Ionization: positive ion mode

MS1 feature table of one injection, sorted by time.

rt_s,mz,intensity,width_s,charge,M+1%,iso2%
160,145.932,1.3e1,9,-,-,-
160,128.954,3.9e1,9,-,-,-
160,117.939,1.2e1,6,-,-,-
160,110.024,8.7e0,7,-,-,-
161,130.009,1.6e1,14,-,-,-
162,186.953,2.7e1,7,-,-,-
163,308.081,6.5e1,4,-,-,-
163,114.976,9.9e0,7,-,-,-
163,110.020,1.2e1,2,-,-,-
163,111.991,8.6e0,6,-,-,-
165,115.976,1.0e1,4,-,-,-
166,130.970,5.5e1,7,-,-,-
167,330.986,3.6e1,6,-,-,-
167,111.024,1.9e1,6,-,-,-
167,171.118,8.1e0,4,-,-,-
168,114.976,1.1e1,5,-,-,-
169,128.960,4.5e1,3,-,-,-
170,346.178,1.1e1,3,-,-,-
170,112.969,1.2e1,4,-,-,-
171,159.031,4.1e1,3,-,-,-
171,103.041,8.1e0,2,-,-,-
171,203.136,6.3e1,3,-,-,-
172,112.020,1.0e1,4,-,-,-
173,145.936,1.7e1,6,-,-,-
173,110.026,8.6e0,7,-,-,-
174,141.962,4.4e1,35,1,14,-
174,158.005,4.2e1,25,-,-,-
174,154.999,1.0e1,6,-,-,-
174,235.145,1.1e1,3,-,-,-
174,114.972,1.0e1,3,-,-,-
175,179.131,1.3e1,2,-,-,-
175,117.939,1.1e1,4,-,-,-
176,135.106,4.4e1,2,-,-,-
176,243.126,3.5e1,3,-,-,-
176,110.022,8.1e0,5,-,-,-
178,229.150,1.6e1,4,-,-,-
178,112.967,1.3e1,3,-,-,-
178,156.963,9.1e0,4,-,-,-
178,111.988,8.1e0,4,-,-,-
179,128.954,4.3e1,5,-,-,-
179,116.078,8.6e0,3,-,-,-
179,205.043,1.2e1,3,-,-,-
179,145.942,1.0e1,6,-,-,-
179,112.020,9.1e0,4,-,-,-
180,114.977,1.4e1,5,-,-,-
180,117.937,1.2e1,5,-,-,-
182,102.019,1.6e1,6,-,-,-
182,303.095,1.2e1,3,-,-,-
183,298.092,2.1e1,3,-,-,-
183,130.008,1.3e1,7,-,-,-
183,155.002,1.0e1,4,-,-,-
183,116.979,8.1e0,5,-,-,-
184,112.018,9.1e0,6,-,-,-
185,130.971,5.4e1,17,-,-,-
185,111.026,1.6e1,5,-,-,-
185,143.042,9.1e0,8,-,-,-
187,229.148,4.7e1,6,-,-,-
187,145.927,1.1e1,4,-,-,-
188,102.022,1.8e1,6,-,-,-
188,116.074,1.0e1,5,-,-,-
188,158.004,3.2e1,8,-,-,-
188,112.962,1.0e1,12,-,-,-
188,100.512,8.1e0,6,-,-,-
189,112.959,1.3e1,7,-,-,-
190,130.011,1.9e1,8,-,-,-
191,263.137,1.6e1,4,-,-,-
193,483.026,3.4e1,3,-,-,-
193,145.936,1.1e1,3,-,-,-
194,115.969,1.1e1,16,-,-,-
194,112.022,9.1e0,10,-,-,-
196,167.074,9.1e0,4,-,-,-
196,114.977,8.1e0,3,-,-,-
197,359.218,3.9e1,3,-,-,-
198,182.960,9.1e0,6,-,-,-
198,128.955,4.3e1,19,-,-,-
198,208.950,9.1e0,5,-,-,-
200,115.972,1.0e1,6,-,-,-
200,130.009,1.5e1,6,-,-,-
201,186.956,3.3e1,8,-,-,-
201,459.158,9.1e0,3,-,-,-
202,190.051,4.9e1,3,-,-,-
202,730.107,3.9e1,4,-,-,-
203,102.023,1.6e1,3,-,-,-
204,102.018,2.6e1,4,-,-,-
205,568.076,1.6e1,3,-,-,-
205,169.976,9.1e0,4,-,-,-
206,147.048,2.3e1,5,-,-,-
206,171.993,9.1e0,6,-,-,-
208,787.165,6.4e1,4,-,-,-
210,154.994,1.4e1,4,-,-,-
211,433.196,9.7e0,5,-,-,-
211,371.130,9.1e0,4,-,-,-
211,341.129,8.1e0,3,-,-,-
211,130.971,5.8e1,27,-,-,-
211,158.005,4.1e1,5,-,-,-
211,259.097,1.3e1,4,-,-,-
212,691.071,1.2e1,2,-,-,-
212,156.969,9.1e0,7,-,-,-
212,126.964,8.1e0,4,-,-,-
213,347.120,6.4e1,3,-,-,-
